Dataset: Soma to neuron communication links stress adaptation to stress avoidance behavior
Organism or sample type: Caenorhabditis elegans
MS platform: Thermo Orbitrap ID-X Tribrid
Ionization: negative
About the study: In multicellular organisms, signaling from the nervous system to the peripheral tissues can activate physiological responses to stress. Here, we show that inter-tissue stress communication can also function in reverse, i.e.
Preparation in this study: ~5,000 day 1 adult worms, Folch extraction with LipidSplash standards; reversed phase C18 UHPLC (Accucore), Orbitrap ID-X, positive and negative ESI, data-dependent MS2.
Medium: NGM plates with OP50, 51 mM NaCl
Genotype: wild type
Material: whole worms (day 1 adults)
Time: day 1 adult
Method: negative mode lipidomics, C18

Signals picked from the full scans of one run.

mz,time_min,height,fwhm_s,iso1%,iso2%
530.197,3.63,2.8e5,8,-,-
455.374,3.63,2.4e5,29,-,-
409.332,3.63,1.8e5,26,-,-
467.374,3.63,1.8e5,37,33,-
282.244,3.63,1.7e5,8,-,-
373.150,3.63,1.7e5,11,-,-
385.259,3.63,1.5e5,20,-,-
525.416,3.63,1.5e5,38,-,-
329.233,3.63,1.4e5,38,-,-
399.202,3.63,1.4e5,12,-,-
339.144,3.63,1.3e5,9,-,-
417.249,3.63,1.3e5,17,-,-
483.369,3.63,1.3e5,32,-,-
385.295,3.63,1.2e5,27,-,-
387.275,3.63,1.2e5,18,-,-
355.248,3.63,1.1e5,17,-,-
469.353,3.63,1.1e5,35,-,-
938.517,3.63,1.1e5,6,-,-
367.321,3.63,1.1e5,61,-,-
509.384,3.63,1.1e5,23,-,-
567.426,3.63,1.0e5,23,-,-
415.270,3.63,9.5e4,18,-,-
481.353,3.63,9.4e4,24,-,-
451.342,3.63,8.9e4,27,-,-
583.457,3.63,8.4e4,27,-,-
305.124,3.63,8.2e4,76,-,-
288.292,3.63,7.9e4,24,-,-
277.181,3.63,7.8e4,55,-,-
597.437,3.63,7.5e4,35,-,-
583.421,3.63,7.4e4,20,-,-
425.290,3.63,7.1e4,38,-,-
548.296,3.65,2.5e5,11,-,-
380.257,3.65,2.4e5,6,25,-
474.286,3.65,1.6e5,18,-,-
437.363,3.65,1.6e5,38,-,-
327.290,3.65,1.5e5,9,-,-
325.275,3.65,1.5e5,49,-,-
427.342,3.65,1.2e5,32,-,-
257.176,3.65,1.1e5,20,-,-
425.363,3.65,9.7e4,58,-,-
439.342,3.65,9.4e4,49,-,-
555.426,3.65,8.9e4,30,-,-
483.405,3.65,7.8e4,50,-,-
565.447,3.65,7.8e4,18,-,-
435.259,3.65,7.7e4,65,-,-
311.259,3.68,2.6e5,20,-,-
397.332,3.68,1.8e5,32,-,-
564.344,3.68,1.7e5,9,-,-
353.269,3.68,1.3e5,29,-,-
469.389,3.68,1.0e5,43,-,-
457.353,3.68,5.2e4,32,-,-
395.316,3.70,1.3e5,29,-,-
411.311,3.70,1.2e5,24,-,-
390.312,3.70,6.5e4,50,-,-
381.301,3.70,6.4e4,38,-,-
410.335,3.70,5.5e4,14,-,-
315.254,3.70,5.1e4,14,-,-
462.299,3.73,3.2e5,6,-,-
405.222,3.73,3.1e5,8,-,-
698.286,3.73,2.8e5,8,35,-
517.338,3.73,1.8e5,6,-,-
739.018,3.73,1.5e5,5,-,-
744.444,3.73,1.1e5,6,-,-
795.272,3.73,1.0e5,6,-,-
471.369,3.73,9.9e4,18,-,-
541.411,3.73,7.8e4,12,-,-
511.364,3.73,7.6e4,11,-,-
493.389,3.73,6.6e4,23,-,-
339.254,3.73,6.0e4,18,-,-
301.093,3.73,4.7e4,17,-,-
299.026,3.75,2.4e5,8,-,-
321.204,3.75,1.9e5,6,-,-
383.316,3.75,1.8e5,26,-,-
453.358,3.75,1.4e5,35,31,-
375.275,3.75,1.3e5,14,-,-
681.295,3.75,7.7e4,6,-,-
551.431,3.75,7.4e4,41,-,-
399.311,3.75,7.4e4,21,-,-
441.358,3.75,6.7e4,23,-,-
948.523,3.75,6.4e4,9,-,-
539.395,3.75,6.3e4,43,-,-
471.296,3.75,6.0e4,15,-,-
309.243,3.75,5.7e4,11,-,-
388.306,3.75,5.5e4,8,-,-
505.228,3.75,5.3e4,18,-,-
503.214,3.78,3.4e5,8,-,-
464.314,3.78,3.2e5,6,-,-
411.347,3.78,2.9e5,33,28,-
280.228,3.78,2.4e5,6,-,-
425.327,3.78,1.9e5,40,-,-
439.379,3.78,1.5e5,40,-,-
367.285,3.78,1.2e5,43,-,-
575.093,3.78,1.2e5,14,43,-
495.405,3.78,1.0e5,49,-,-
581.442,3.78,8.2e4,41,-,-
423.347,3.78,8.0e4,44,-,-
597.352,3.78,7.4e4,8,-,-
433.172,3.78,7.3e4,15,-,-
467.337,3.78,6.5e4,46,-,-
453.394,3.78,5.4e4,35,-,-
